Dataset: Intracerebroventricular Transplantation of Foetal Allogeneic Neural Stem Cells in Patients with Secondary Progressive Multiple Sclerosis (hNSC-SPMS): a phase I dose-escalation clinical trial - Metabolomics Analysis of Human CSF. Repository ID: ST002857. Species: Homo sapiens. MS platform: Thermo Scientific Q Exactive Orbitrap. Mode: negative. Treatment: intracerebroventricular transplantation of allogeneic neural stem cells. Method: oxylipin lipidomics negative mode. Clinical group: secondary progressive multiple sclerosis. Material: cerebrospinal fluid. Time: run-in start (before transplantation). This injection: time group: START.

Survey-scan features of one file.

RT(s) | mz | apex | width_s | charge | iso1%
204 | 118.9609 | 9.3e4 | 2 | - | -
204 | 242.0384 | 3.0e5 | 3 | - | -
204 | 464.1134 | 2.3e5 | 107 | - | -
204 | 150.0078 | 2.2e5 | 3 | - | -
204 | 485.9965 | 1.6e5 | 3 | - | -
204 | 411.2387 | 1.6e5 | 3 | - | -
204 | 300.0256 | 1.3e5 | 3 | - | -
204 | 203.0596 | 1.2e5 | 58 | - | -
204 | 199.1334 | 1.2e5 | 63 | - | -
204 | 277.0336 | 1.6e5 | 4 | - | -
205 | 162.8924 | 1.5e5 | 2 | - | -
205 | 118.9255 | 8.6e4 | 2 | - | -
205 | 484.9996 | 2.3e5 | 5 | - | -
205 | 593.1224 | 1.3e5 | 19 | - | -
205 | 308.0346 | 9.7e4 | 2 | - | -
205 | 222.3180 | 8.8e4 | 2 | - | -
205 | 160.8918 | 7.6e4 | 26 | - | -
206 | 342.9827 | 7.7e4 | 3 | - | -
206 | 363.0424 | 7.5e4 | 2 | - | -
206 | 145.0859 | 6.8e4 | 29 | - | -
206 | 143.0702 | 1.1e5 | 25 | - | -
206 | 423.9354 | 7.9e4 | 4 | - | -
206 | 382.0026 | 1.1e5 | 7 | - | -
206 | 382.9496 | 7.5e4 | 2 | - | -
206 | 355.9870 | 6.8e4 | 5 | - | -
206 | 147.9201 | 6.3e4 | 1 | - | -
206 | 136.8925 | 3.9e4 | 3 | - | -
207 | 373.9532 | 2.1e5 | 10 | - | -
207 | 430.0058 | 8.4e4 | 4 | - | -
207 | 168.1021 | 4.4e4 | 28 | - | -
207 | 343.9791 | 4.4e4 | 2 | - | -
207 | 124.0504 | 3.2e4 | 22 | - | -
207 | 179.1068 | 2.6e5 | 2 | - | -
207 | 224.3776 | 1.3e5 | 4 | - | -
207 | 223.6770 | 1.3e5 | 1 | - | -
207 | 232.9975 | 7.0e4 | 5 | - | -
207 | 398.0334 | 6.0e4 | 1 | - | -
207 | 132.8667 | 5.1e4 | 12 | - | -
207 | 131.0337 | 4.2e4 | 2 | - | -
207 | 194.0483 | 3.6e4 | 3 | - | -
207 | 137.0233 | 3.0e4 | 28 | - | -
207 | 243.1601 | 2.5e5 | 4 | - | -
207 | 384.9826 | 9.1e4 | 7 | - | -
207 | 571.1115 | 6.7e4 | 25 | - | -
207 | 149.0709 | 5.6e4 | 26 | - | -
207 | 239.6699 | 4.4e4 | 3 | - | -
207 | 511.1166 | 4.3e4 | 28 | - | -
207 | 134.0348 | 4.0e4 | 34 | - | -
207 | 156.9982 | 3.3e4 | 14 | - | -
207 | 180.9227 | 3.2e4 | 7 | - | -
207 | 222.3345 | 3.0e4 | 3 | - | -
207 | 151.0390 | 2.6e4 | 12 | - | -
207 | 183.1020 | 2.5e4 | 5 | - | -
208 | 302.9847 | 7.0e4 | 2 | - | -
208 | 158.8921 | 6.5e4 | 24 | - | -
208 | 165.0659 | 2.9e4 | 55 | - | -
208 | 385.9785 | 5.9e4 | 4 | - | -
208 | 164.0820 | 5.3e4 | 11 | - | -
208 | 265.1424 | 4.8e4 | 2 | - | -
208 | 159.9780 | 4.2e4 | 57 | - | -
208 | 500.0903 | 4.1e4 | 24 | - | -
208 | 125.0707 | 4.0e4 | 4 | - | -
208 | 552.1495 | 3.9e4 | 3 | - | -
208 | 231.9316 | 3.3e4 | 10 | - | -
208 | 155.0704 | 2.7e4 | 22 | - | -
208 | 318.0371 | 2.7e4 | 3 | - | -
208 | 111.0074 | 2.2e4 | 18 | - | -
208 | 261.9417 | 4.6e4 | 4 | - | -
208 | 157.0496 | 4.3e4 | 28 | - | -
208 | 148.9486 | 2.5e4 | 5 | - | -
208 | 222.3175 | 2.3e4 | 3 | - | -
208 | 168.8353 | 2.1e4 | 3 | - | -
209 | 494.1099 | 9.8e4 | 3 | 1 | 37
209 | 130.9824 | 5.0e4 | 5 | - | -
209 | 151.0502 | 4.2e4 | 57 | - | -
209 | 113.0231 | 3.3e4 | 3 | - | -
209 | 336.0253 | 2.8e4 | 3 | - | -
209 | 645.1309 | 2.7e4 | 24 | - | -
209 | 376.0244 | 2.3e4 | 3 | - | -
209 | 214.1529 | 2.2e4 | 7 | - | -
209 | 187.0969 | 1.3e5 | 7 | - | -
209 | 346.0541 | 1.2e5 | 3 | - | -
209 | 156.8939 | 6.6e4 | 23 | - | -
209 | 584.1394 | 4.4e4 | 4 | - | -
209 | 595.1217 | 4.0e4 | 9 | - | -
209 | 213.1132 | 3.8e4 | 21 | - | -
209 | 147.0553 | 2.5e4 | 16 | - | -
209 | 135.0552 | 2.3e4 | 33 | - | -
209 | 223.6816 | 5.3e4 | 4 | - | -
209 | 241.2168 | 3.3e4 | 5 | - | -
209 | 195.1134 | 2.6e4 | 12 | - | -
209 | 170.8323 | 2.3e4 | 11 | - | -
209 | 316.9482 | 2.2e4 | 3 | - | -
209 | 119.0602 | 2.2e4 | 22 | - | -
209 | 125.0595 | 2.0e4 | 2 | - | -
210 | 180.9725 | 6.8e4 | 20 | - | -
210 | 134.8935 | 6.8e4 | 25 | - | -
210 | 161.0447 | 4.9e4 | 22 | - | -
210 | 283.1919 | 4.5e4 | 10 | - | -
210 | 169.0974 | 4.4e4 | 14 | - | -
210 | 181.0976 | 3.6e4 | 23 | - | -
210 | 105.0445 | 3.3e4 | 31 | - | -
210 | 310.9309 | 2.8e4 | 7 | - | -
210 | 501.0876 | 2.7e4 | 21 | - | -
210 | 125.0959 | 2.1e4 | 5 | - | -
210 | 413.1549 | 2.1e4 | 4 | - | -
210 | 201.0376 | 7.1e4 | 25 | - | -
210 | 285.1265 | 6.3e4 | 5 | - | -
210 | 149.9358 | 5.7e4 | 19 | - | -
210 | 145.9297 | 4.7e4 | 12 | - | -
210 | 255.1218 | 3.2e4 | 3 | - | -
210 | 247.1699 | 2.9e4 | 3 | - | -
210 | 137.0345 | 2.6e4 | 22 | - | -
210 | 185.0423 | 2.5e4 | 24 | - | -
210 | 286.9698 | 2.5e4 | 9 | - | -
210 | 173.0297 | 2.3e4 | 33 | - | -
210 | 227.0918 | 2.1e4 | 21 | - | -
210 | 453.2054 | 2.1e4 | 1 | - | -
210 | 288.9358 | 2.1e4 | 4 | - | -
210 | 373.0452 | 2.3e5 | 3 | 1 | 27
210 | 187.1332 | 1.3e5 | 6 | - | -
210 | 190.9277 | 3.7e4 | 10 | - | -
210 | 658.1583 | 3.6e4 | 21 | - | -
210 | 154.9951 | 2.6e4 | 10 | - | -
210 | 144.9223 | 2.6e4 | 17 | - | -
210 | 207.9309 | 2.4e4 | 11 | - | -
210 | 134.8641 | 2.4e4 | 16 | - | -
210 | 639.1282 | 2.1e4 | 7 | - | -
211 | 656.1604 | 1.0e5 | 58 | - | -
211 | 270.2074 | 9.6e4 | 2 | - | -
211 | 573.1090 | 3.7e4 | 18 | - | -
211 | 572.1119 | 3.0e4 | 3 | - | -
211 | 253.2169 | 2.9e4 | 12 | - | -
211 | 176.0822 | 2.3e4 | 24 | - | -
211 | 212.1287 | 2.3e4 | 8 | - | -
211 | 139.0502 | 2.2e4 | 33 | - | -
211 | 207.1134 | 2.1e4 | 4 | - | -
211 | 129.9746 | 2.1e4 | 3 | - | -
211 | 178.9769 | 8.9e4 | 11 | - | -
211 | 199.9405 | 5.1e4 | 19 | - | -
211 | 199.0972 | 4.5e4 | 26 | - | -
211 | 136.8934 | 2.8e4 | 20 | - | -
211 | 127.0387 | 2.5e4 | 4 | - | -
211 | 146.9376 | 5.0e4 | 11 | - | -
211 | 235.9440 | 4.7e4 | 12 | - | -
211 | 445.2964 | 3.6e4 | 2 | - | -
211 | 132.0556 | 3.2e4 | 20 | - | -
211 | 226.9970 | 2.6e4 | 6 | - | -
211 | 253.9549 | 2.4e4 | 11 | - | -
211 | 443.2803 | 2.0e4 | 2 | - | -
211 | 200.8807 | 2.0e4 | 2 | - | -
212 | 447.0819 | 3.1e4 | 7 | - | -
212 | 191.9462 | 2.8e4 | 12 | - | -
212 | 190.0977 | 2.3e4 | 15 | - | -
212 | 161.9612 | 2.5e4 | 14 | - | -
212 | 221.9828 | 2.1e4 | 10 | - | -
212 | 303.9887 | 1.2e5 | 21 | - | -
212 | 209.1177 | 2.9e4 | 6 | - | -
212 | 239.9032 | 2.8e4 | 10 | - | -
213 | 255.1603 | 4.7e4 | 6 | - | -
213 | 227.1284 | 4.5e4 | 14 | - | -
213 | 123.9008 | 4.0e4 | 13 | - | -
213 | 153.0660 | 3.2e4 | 23 | - | -
213 | 183.0767 | 2.9e4 | 27 | - | -
213 | 355.9451 | 2.1e4 | 11 | - | -
213 | 376.0245 | 3.6e4 | 2 | - | -
213 | 267.9289 | 2.6e4 | 9 | - | -
213 | 238.6719 | 1.2e5 | 3 | - | -
213 | 159.8929 | 7.0e4 | 24 | - | -
213 | 235.9259 | 4.7e4 | 15 | - | -
213 | 329.1969 | 3.1e4 | 3 | - | -
213 | 194.9235 | 2.3e4 | 12 | - | -
213 | 169.0498 | 2.0e4 | 20 | - | -
214 | 249.9781 | 1.9e5 | 16 | - | -
214 | 103.0387 | 1.7e5 | 57 | - | -
214 | 498.0934 | 8.0e4 | 25 | - | -
214 | 223.3799 | 6.3e4 | 4 | - | -
214 | 191.1073 | 4.8e4 | 4 | - | -
214 | 152.9775 | 4.0e4 | 11 | - | -
214 | 171.0655 | 3.2e4 | 29 | - | -
214 | 239.4498 | 3.0e4 | 4 | - | -
214 | 148.9791 | 3.0e4 | 25 | - | -
214 | 103.9189 | 2.8e4 | 14 | - | -
214 | 431.2648 | 2.8e4 | 2 | - | -
214 | 515.1218 | 1.6e5 | 2 | 1 | 16
214 | 289.9369 | 1.4e5 | 21 | - | -
214 | 459.2029 | 6.3e4 | 2 | 1 | 32
214 | 505.0931 | 3.2e4 | 2 | - | -
214 | 309.1706 | 2.6e4 | 4 | - | -
214 | 211.1334 | 5.7e4 | 6 | - | -
215 | 208.9760 | 2.9e4 | 3 | - | -
215 | 292.9952 | 2.9e4 | 4 | - | -
215 | 118.9315 | 2.2e4 | 22 | - | -
215 | 351.0346 | 1.9e5 | 4 | 1 | 19
215 | 552.1491 | 2.5e4 | 14 | - | -
215 | 339.9191 | 2.3e4 | 12 | - | -
215 | 209.1288 | 2.1e4 | 11 | - | -
216 | 417.9807 | 2.2e4 | 2 | - | -
216 | 227.0040 | 3.2e5 | 4 | - | -
216 | 361.0636 | 5.1e4 | 3 | - | -
